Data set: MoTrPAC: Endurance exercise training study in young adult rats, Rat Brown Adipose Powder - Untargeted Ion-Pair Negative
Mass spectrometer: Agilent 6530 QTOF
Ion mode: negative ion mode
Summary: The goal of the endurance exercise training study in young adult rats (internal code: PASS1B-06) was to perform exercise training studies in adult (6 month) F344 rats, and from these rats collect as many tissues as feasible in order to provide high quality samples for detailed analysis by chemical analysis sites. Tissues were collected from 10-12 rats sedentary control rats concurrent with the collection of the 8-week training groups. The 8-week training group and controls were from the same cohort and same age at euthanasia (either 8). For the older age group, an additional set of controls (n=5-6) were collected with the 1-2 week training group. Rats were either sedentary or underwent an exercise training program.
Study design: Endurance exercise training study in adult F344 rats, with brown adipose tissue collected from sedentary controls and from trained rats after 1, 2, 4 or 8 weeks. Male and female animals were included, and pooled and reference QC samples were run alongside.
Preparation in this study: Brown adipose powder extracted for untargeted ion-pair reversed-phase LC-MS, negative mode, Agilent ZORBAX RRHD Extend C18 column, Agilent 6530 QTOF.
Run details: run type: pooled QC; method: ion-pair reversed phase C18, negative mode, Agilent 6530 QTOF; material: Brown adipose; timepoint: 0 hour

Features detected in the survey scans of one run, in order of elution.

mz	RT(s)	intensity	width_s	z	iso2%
459.988	481	5.0e3	5	-	-
78.954	481	4.7e3	6	-	-
453.968	481	3.2e3	6	-	-
795.974	481	3.0e3	6	1	-
222.937	481	2.5e3	6	-	-
450.993	481	2.3e3	6	-	-
1117.039	482	9.2e3	5	1	-
1102.030	482	9.1e3	6	1	16
384.005	482	9.1e3	6	1	-
446.933	482	9.0e3	6	-	-
368.996	482	8.1e3	6	1	-
816.999	482	7.9e3	6	1	-
444.981	482	7.3e3	6	1	-
1110.069	482	5.6e3	5	-	-
447.950	482	5.0e3	6	-	-
801.989	482	3.9e3	6	1	-
1087.022	482	3.5e3	6	-	-
832.966	482	3.3e3	5	-	-
59.010	482	3.2e3	6	-	-
510.944	482	2.8e3	7	-	-
1069.061	482	2.5e3	4	2	-
1076.564	482	2.4e3	4	2	-
531.968	482	2.4e3	6	-	-
607.027	482	2.3e3	6	-	-
902.552	482	2.2e3	5	2	-
407.015	483	7.3e3	5	-	-
810.983	483	4.5e3	6	1	-
461.944	483	4.3e3	5	-	-
234.960	483	3.8e3	6	-	-
1065.574	483	2.9e3	5	1	-
754.008	483	2.6e3	6	-	-
96.963	483	2.6e3	6	-	-
979.948	484	1.1e4	6	1	-
832.010	484	3.9e3	7	-	-
1132.049	484	2.6e3	5	-	-
825.992	484	2.4e3	5	-	-
225.910	484	2.4e3	6	-	-
525.952	484	2.3e3	6	-	-
468.979	484	2.2e3	5	-	-
466.003	484	2.1e3	6	-	-
410.035	487	3.8e3	5	-	-
364.055	487	2.4e3	3	-	-
532.005	487	2.4e3	4	-	-
324.032	487	2.2e3	9	-	-
217.003	488	8.5e3	24	1	-
381.009	490	3.4e3	24	-	-
301.981	490	2.3e3	24	-	-
234.976	491	3.0e3	23	1	45
383.984	491	2.3e3	23	-	-
299.006	492	4.8e3	24	-	-
161.914	493	4.5e3	23	-	-
143.992	493	4.0e3	23	-	-
222.952	493	3.9e3	23	-	-
219.978	494	5.2e3	23	-	-
243.900	495	2.9e3	9	-	-
356.104	500	1.1e4	6	1	-
296.083	500	7.6e3	6	1	-
372.047	500	5.9e3	9	-	-
359.079	500	3.9e3	6	-	-
366.027	502	5.0e3	9	1	-
358.199	503	2.3e3	12	-	-
225.927	505	4.6e3	22	-	-
141.017	506	3.9e3	24	-	-
859.219	507	5.3e3	8	1	15
321.050	508	2.7e3	5	-	-
450.041	510	5.4e3	10	-	-
532.043	510	2.4e3	14	-	-
535.019	510	2.2e3	12	-	-
668.113	510	2.1e3	7	-	-
791.087	511	6.9e3	9	1	-
461.997	511	5.9e3	9	1	-
1096.103	511	5.5e3	8	1	53
670.092	511	5.3e3	10	1	-
507.020	511	4.3e3	11	-	-
737.083	511	3.8e3	10	-	-
1017.156	511	2.2e3	8	1	-
586.048	511	2.2e3	9	-	-
794.059	512	9.8e3	10	-	-
504.045	512	9.1e3	9	1	-
1077.181	512	8.0e3	8	-	-
78.960	512	7.8e3	7	-	-
1054.198	512	6.9e3	6	-	-
360.074	512	6.8e3	8	-	-
730.119	512	5.0e3	9	-	-
1059.157	512	4.4e3	5	1	-
59.959	512	3.9e3	5	-	-
96.970	512	3.8e3	7	-	-
885.624	512	3.1e3	6	2	-
1070.158	512	2.9e3	8	2	-
424.070	512	2.8e3	5	-	-
1059.657	512	2.7e3	6	2	-
1076.175	512	2.5e3	8	-	-
473.935	512	2.3e3	8	-	-
61.618	512	2.1e3	5	-	-
793.045	513	8.5e3	7	-	-
368.038	513	6.9e3	10	1	-
1062.666	513	6.1e3	7	1	-
443.986	513	4.7e3	7	-	-
509.995	513	4.5e3	16	1	-
580.185	513	4.5e3	5	-	-
